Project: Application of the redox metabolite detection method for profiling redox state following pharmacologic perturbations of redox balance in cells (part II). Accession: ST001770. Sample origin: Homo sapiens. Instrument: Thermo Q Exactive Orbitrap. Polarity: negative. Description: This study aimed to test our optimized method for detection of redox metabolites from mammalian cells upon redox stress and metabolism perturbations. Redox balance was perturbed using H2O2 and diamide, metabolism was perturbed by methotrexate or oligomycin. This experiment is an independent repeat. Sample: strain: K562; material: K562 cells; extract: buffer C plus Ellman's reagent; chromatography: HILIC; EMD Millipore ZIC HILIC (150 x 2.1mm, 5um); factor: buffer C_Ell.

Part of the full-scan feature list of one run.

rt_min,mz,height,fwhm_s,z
4.61,277.996,1.9e6,11,-
4.63,790.942,3.5e8,40,1
4.63,169.992,1.1e8,51,1
4.63,231.990,3.4e7,47,-
4.63,257.968,2.6e7,47,-
4.63,107.991,1.4e7,72,-
4.63,87.885,1.2e7,38,-
4.63,124.994,9.9e6,72,-
4.63,233.982,9.6e6,44,-
4.63,87.883,9.2e6,38,-
4.63,217.987,7.8e6,47,-
4.63,214.987,4.0e6,45,-
4.63,174.002,3.7e6,42,-
4.63,198.002,3.5e6,34,-
4.63,87.996,3.5e6,13,-
4.63,259.970,3.2e6,17,-
4.63,124.987,3.0e6,13,-
4.63,212.018,2.6e6,17,-
4.63,200.013,2.3e6,11,-
4.66,308.981,2.7e7,49,1
4.66,260.992,2.5e7,39,-
4.66,242.982,2.0e7,45,-
4.66,213.992,1.9e7,49,1
4.66,351.979,1.2e7,43,-
4.66,216.979,7.7e6,49,-
4.66,394.931,6.9e6,38,-
4.66,155.993,6.0e6,38,-
4.66,398.956,5.5e6,39,-
4.66,98.743,5.2e6,55,-
4.66,232.986,5.2e6,10,-
4.66,123.986,3.2e6,38,-
4.66,262.989,2.8e6,29,-
4.66,140.990,2.8e6,17,-
4.66,306.967,2.8e6,19,-
4.66,189.979,2.7e6,15,-
4.66,257.932,2.5e6,8,-
4.66,188.984,2.3e6,11,-
4.66,153.989,2.2e6,11,-
4.66,259.966,1.5e6,8,-
4.66,273.984,1.3e6,8,-
4.68,276.982,5.5e6,13,-
4.68,394.873,1.8e6,13,-
4.70,218.104,2.4e7,13,-
4.70,227.005,2.1e7,47,-
4.70,174.984,4.9e6,15,-
4.70,94.996,4.2e6,42,-
4.70,229.016,3.5e6,7,-
4.70,258.008,3.3e6,4,-
4.70,394.924,3.3e6,8,-
4.70,257.943,2.3e6,9,-
4.70,228.996,2.1e6,7,-
4.70,233.986,2.0e6,9,-
4.70,259.963,2.0e6,8,-
4.70,395.054,1.9e6,9,-
4.70,78.906,1.7e6,11,-
4.73,394.945,1.5e7,18,-
4.73,506.949,2.2e6,6,-
4.73,243.081,1.7e6,7,-
4.73,154.995,1.5e6,8,-
4.77,307.112,2.1e7,11,1
4.77,228.127,1.3e7,9,-
4.77,229.135,2.8e6,8,-
4.77,167.005,2.1e6,13,-
4.77,335.017,1.9e6,14,-
4.77,229.975,1.4e6,4,-
4.80,164.072,3.9e7,13,1
4.80,812.924,3.3e6,34,-
4.80,342.097,1.7e6,5,-
4.84,130.051,2.2e6,11,-
4.84,494.891,1.2e6,31,-
4.87,166.018,2.8e6,13,-
4.89,561.992,3.2e6,11,1
4.91,416.948,1.6e6,18,-
4.91,426.937,1.2e6,19,-
4.95,181.051,3.1e6,15,-
4.95,813.927,1.2e6,26,-
5.05,167.035,1.5e6,17,-
5.09,272.002,2.9e7,23,1
5.09,198.015,1.6e7,23,1
5.11,228.013,6.1e7,25,1
5.12,758.971,1.7e7,32,1
5.12,217.021,2.2e6,28,1
5.12,170.020,1.8e6,23,-
5.14,362.994,9.0e7,28,1
5.14,275.013,7.9e7,28,1
5.14,245.015,7.2e6,30,1
5.14,269.039,3.6e6,22,1
5.16,126.986,1.6e6,26,-
5.16,319.004,1.5e6,27,1
5.27,89.024,1.5e7,6,-
5.27,760.969,3.1e6,32,1
5.27,94.981,1.9e6,68,-
5.30,219.176,1.5e6,222,-
5.34,726.997,9.8e6,26,1
5.37,130.087,1.2e8,15,1
5.37,131.091,7.9e6,15,1
5.37,137.105,1.5e6,13,-
5.37,160.062,1.3e6,23,-
5.37,553.005,1.2e6,30,1
5.41,89.024,3.9e8,9,-
5.41,129.019,1.5e6,21,-
5.48,89.022,3.1e6,9,-
5.55,89.024,5.6e8,19,-
5.59,89.022,3.4e6,13,-
5.62,91.029,4.1e6,30,-
5.62,129.019,1.7e6,6,-
5.62,87.009,1.5e6,28,-
5.66,90.028,1.9e7,9,1
5.66,166.055,1.3e6,79,-
5.73,187.042,1.2e7,32,1
5.73,186.046,2.9e6,32,-
5.76,89.028,1.2e6,30,-
5.80,89.025,4.1e8,11,-
5.80,130.087,8.0e7,17,1
5.84,128.035,3.4e6,9,-
6.05,89.024,7.7e7,11,-
6.09,129.019,4.9e6,47,-
6.12,203.083,8.3e6,22,1
6.12,148.044,5.9e6,17,1
6.12,142.999,2.2e6,17,-
6.23,89.024,2.2e7,19,-
6.27,254.016,8.0e6,17,1
6.27,236.005,1.8e6,18,1
6.34,217.083,1.4e6,11,1
6.40,320.063,9.7e6,8,1
6.40,302.052,7.3e6,8,1
6.41,128.035,7.6e8,9,1
6.41,257.078,6.7e6,4,1
6.41,173.009,5.2e6,11,1
6.41,279.060,4.8e6,9,1
6.41,142.999,3.4e6,11,-
6.41,651.092,2.8e6,6,1
6.41,129.032,2.6e6,9,-
6.41,373.018,2.1e6,5,1
6.41,386.974,2.0e6,9,1
6.43,364.992,1.6e8,8,1
6.43,321.001,3.9e6,8,1
6.45,274.000,2.2e7,7,1
6.45,230.011,6.8e6,6,1
6.45,153.997,6.7e6,11,1
6.45,123.999,3.4e6,9,-
6.45,752.977,3.2e6,9,1
6.45,730.993,2.9e6,6,1
6.45,241.021,2.7e6,6,1
6.45,155.010,2.2e6,9,-
6.45,165.997,2.2e6,9,1
6.45,150.002,1.6e6,9,-
6.45,150.017,1.6e6,13,-
6.45,167.005,1.5e6,11,-
6.45,128.042,1.4e6,11,-
6.45,197.031,1.4e6,9,1
6.45,111.020,1.2e6,6,-
6.48,239.060,1.3e6,6,1
6.52,254.016,6.0e6,9,1
6.52,236.005,1.6e6,10,1
6.56,146.046,1.0e7,13,1
6.59,94.981,1.2e6,9,-
6.63,189.041,3.4e6,11,1
6.63,124.991,1.3e6,9,1
6.67,320.063,2.2e6,21,1
6.69,243.062,1.8e6,13,1
6.74,126.905,2.2e6,13,-
6.77,302.052,1.4e6,21,1
6.92,116.072,2.0e7,13,1
6.92,94.981,1.4e6,20,-
6.99,151.026,7.0e6,13,1
7.06,114.056,1.8e6,7,-
7.10,89.024,3.5e6,9,-
7.10,94.981,1.3e6,13,-
7.14,147.030,1.8e6,35,-
7.16,333.019,2.8e6,16,1
7.21,121.030,1.2e6,9,-
7.24,114.056,3.3e7,13,1
7.32,121.030,1.6e6,6,-
7.32,94.981,1.4e6,13,-
7.35,173.009,3.0e6,56,-
7.39,151.061,3.5e6,15,1
7.39,348.964,2.0e6,14,1
7.39,142.999,1.6e6,24,1
7.39,202.049,1.2e6,22,1
7.41,383.123,2.5e6,11,1
7.42,180.067,2.7e7,13,1
7.46,105.019,5.3e6,6,-
7.46,261.062,2.6e6,17,-
7.46,179.056,1.5e6,15,1
7.53,149.046,1.2e6,17,1
7.64,142.999,1.3e6,15,-
7.82,94.981,1.5e6,26,-
7.86,367.106,4.5e6,14,1
7.86,147.030,3.3e6,61,-
7.86,101.024,1.3e6,26,1
7.86,226.997,1.3e6,18,1
7.86,173.093,1.2e6,15,-
7.89,165.020,7.0e6,39,1
7.89,89.025,4.3e6,54,-
7.89,121.030,2.7e6,43,1
7.89,71.014,2.2e6,17,1
7.89,179.056,2.0e6,17,1
7.89,113.024,1.7e6,13,1
7.93,315.094,1.2e6,12,1
8.00,128.035,1.2e6,9,-
8.02,327.058,4.9e6,14,1
8.04,287.052,2.8e6,17,1
8.04,103.004,2.1e6,9,-
8.04,323.080,1.8e6,14,1
8.08,94.981,1.5e6,35,-
8.15,167.021,1.0e7,13,1
8.15,355.053,2.7e6,22,1
8.15,331.054,2.3e6,7,1
8.15,335.050,1.9e6,7,1
8.15,359.049,1.5e6,8,1
8.22,163.025,2.7e7,19,1
8.22,103.004,6.6e6,11,1
8.22,485.020,2.5e6,9,1
8.22,106.996,2.2e6,6,-
8.22,245.043,2.1e6,10,1
8.22,353.090,1.5e6,11,1
8.26,135.030,4.1e7,13,1
8.26,181.072,1.8e7,13,1
8.26,325.095,2.2e6,12,1
8.26,307.048,1.6e6,10,1
8.29,106.996,3.6e6,11,1
8.29,279.053,2.5e6,10,1
8.29,184.961,1.8e6,15,1
8.33,316.991,1.2e8,14,1
8.33,197.987,9.6e7,17,1
8.33,153.997,1.4e7,17,1
8.33,185.969,3.4e6,15,1
8.33,229.959,2.0e6,15,1
8.33,96.970,1.6e6,6,-
8.35,634.992,1.2e7,13,1
8.35,656.974,3.0e6,15,-
8.35,320.998,1.4e6,14,-
8.40,270.946,3.0e6,13,1
8.40,98.967,2.4e6,9,-
8.43,338.973,2.0e6,21,-
8.43,189.004,1.7e6,26,-
8.47,165.041,1.0e7,13,1
8.47,217.048,4.0e6,19,1
8.47,115.004,2.8e6,6,-
8.51,145.014,1.4e8,11,1
8.51,226.997,1.1e8,18,-
8.51,228.994,3.6e7,18,1
8.51,142.999,1.2e7,17,1
8.51,208.986,7.8e6,24,-
8.51,111.009,5.4e6,15,1
8.51,112.988,2.5e6,19,-
8.51,258.982,1.3e6,5,1
8.51,180.991,1.2e6,13,-
8.54,190.036,2.5e6,17,1
8.54,275.054,1.6e6,11,1
8.56,290.089,2.0e6,9,-
8.56,326.065,1.3e6,10,1
8.58,92.928,1.6e6,15,-
8.58,215.044,1.5e6,13,-
8.58,215.024,1.3e6,13,-
8.58,94.925,1.2e6,15,-
8.61,215.033,2.6e8,11,1
8.61,173.009,1.3e7,21,1
8.61,129.020,1.3e7,43,1
8.61,96.970,8.6e6,21,-
8.61,99.009,8.5e6,19,-
8.61,308.099,5.9e6,11,1
8.61,98.967,3.5e6,17,-
8.61,85.030,2.3e6,36,1
8.61,117.019,2.3e6,21,-
8.61,71.014,2.2e6,17,-
8.65,228.000,7.0e6,18,1
8.65,226.013,3.7e6,19,1
8.65,206.031,2.5e6,47,1
8.65,210.983,2.4e6,24,-
8.65,229.000,1.4e6,17,1
8.67,367.106,3.4e6,27,-
8.68,163.025,4.0e6,15,-
8.68,128.035,2.9e6,36,-
8.68,113.025,2.5e6,9,-
8.72,292.073,8.0e6,11,1
8.72,242.080,6.1e6,11,1
8.76,88.040,1.7e7,15,1
8.76,154.062,8.6e6,26,1
8.77,318.097,6.5e6,11,1
8.79,130.062,1.4e7,13,1
8.79,171.007,8.6e6,13,1
8.79,387.166,3.9e6,7,1
8.79,256.096,1.9e6,10,1
8.79,197.022,1.5e6,13,-
8.81,310.126,5.7e6,11,1
8.83,130.051,2.1e7,13,1
8.83,195.051,1.6e7,13,-
8.83,71.014,4.2e6,13,-
8.83,101.024,2.5e6,21,-
8.83,111.009,1.7e6,9,-
8.86,165.041,2.8e7,15,1
8.86,89.025,7.0e6,26,-
8.86,121.030,3.5e6,15,-
8.86,353.090,3.0e6,11,1
8.86,310.115,1.8e6,11,1
8.90,119.035,1.4e6,17,-
8.90,143.035,1.3e6,17,1
8.90,168.013,1.2e6,17,-
8.93,87.009,4.1e6,34,-
8.97,139.985,5.5e7,15,1
8.97,89.025,1.0e7,13,1
8.97,147.030,9.4e6,43,-
8.97,111.009,2.2e6,15,-
9.01,113.025,6.3e6,24,1
9.01,179.056,5.7e6,21,1
9.01,295.043,4.7e6,14,1
9.01,168.043,4.5e6,13,1
9.01,101.024,4.1e6,13,1
9.01,348.107,2.6e6,7,1
9.01,161.046,2.2e6,26,1
9.01,353.055,1.2e6,14,1
9.03,346.057,4.1e6,11,1
9.03,472.064,2.7e6,12,1
9.08,331.072,5.5e7,15,1
9.08,71.014,5.8e6,11,-
9.08,272.089,4.1e6,16,1
9.08,209.031,1.5e6,28,-
9.11,191.020,1.3e7,56,1
9.11,165.020,1.0e7,34,1
9.11,325.126,4.3e6,7,1
9.11,115.004,1.8e6,6,-
9.11,319.079,1.3e6,6,1
9.11,108.013,1.3e6,13,-
9.13,662.105,9.8e6,11,1
9.13,540.054,5.9e6,11,1
9.15,145.062,1.1e8,13,1
9.15,195.051,3.2e7,11,1
9.15,127.051,7.4e6,11,1
9.15,128.035,6.0e6,17,1
9.15,189.004,1.8e6,34,1
9.15,787.122,1.4e6,11,1
9.17,371.084,4.3e6,9,1
9.18,379.070,1.4e6,38,-
9.22,838.140,1.9e6,11,-
9.22,365.037,1.6e6,16,1
9.26,87.009,6.8e6,9,-
9.26,456.087,4.6e6,26,1
9.26,249.022,4.0e6,12,1
9.26,322.022,1.6e6,20,-
9.26,499.052,1.5e6,11,-
9.29,124.007,1.0e8,15,1
9.29,300.040,4.2e7,11,1
9.29,175.017,1.7e7,11,-
9.29,131.046,1.1e7,13,-
9.29,174.964,2.3e6,11,-
9.33,113.036,1.8e6,11,-
9.33,271.004,1.5e6,20,1
9.36,175.025,3.1e9,19,1
9.36,87.009,1.2e7,15,-
9.36,174.017,8.0e6,26,-
9.36,116.007,3.2e6,19,-
9.40,351.058,1.0e8,17,1
9.40,175.018,2.0e7,17,1
9.40,175.033,2.0e7,15,-
9.40,175.018,1.8e7,11,1
9.40,127.004,4.9e6,19,-
9.40,175.086,2.7e6,13,-
9.40,73.029,1.2e6,15,-
9.43,174.962,3.8e6,11,-
9.43,112.988,1.8e6,21,-
9.47,175.034,1.5e7,17,-
9.47,359.043,7.1e6,20,1
9.47,175.036,6.8e6,9,-
9.47,373.040,6.0e6,17,1
9.47,175.039,3.6e6,17,-
9.47,358.047,1.7e6,20,-
9.49,254.991,1.8e6,9,-
9.50,135.030,4.5e6,15,-
9.52,406.009,2.9e6,9,-
9.54,385.063,2.0e6,15,1
9.54,229.977,1.6e6,9,1
9.58,534.123,3.2e6,8,1
9.58,390.081,2.0e6,9,1
9.60,367.053,7.2e6,15,1
9.61,96.970,1.7e7,6,-
9.61,165.020,1.1e7,39,1
9.65,214.049,6.7e6,13,1
9.65,74.025,3.3e6,13,-
9.65,104.035,3.1e6,13,-
9.65,358.092,1.4e6,12,1
9.68,96.970,3.4e7,11,-
9.68,182.059,3.2e7,15,1
9.68,244.059,2.9e7,12,1
9.68,102.056,6.3e6,6,1
9.68,280.036,4.9e6,10,1
9.68,78.959,4.3e6,13,-
9.68,122.985,3.1e6,15,-
9.68,168.043,2.5e6,15,-
9.68,152.012,2.1e6,15,-
9.68,427.126,1.5e6,10,1
9.68,154.028,1.4e6,15,-
9.68,548.191,1.3e6,9,1
9.72,146.046,1.5e8,11,1
9.72,128.035,1.9e7,13,1
9.72,329.113,5.8e6,9,1
9.76,174.041,1.4e8,13,1
9.76,130.051,7.1e6,11,1
9.76,350.074,4.3e6,13,1
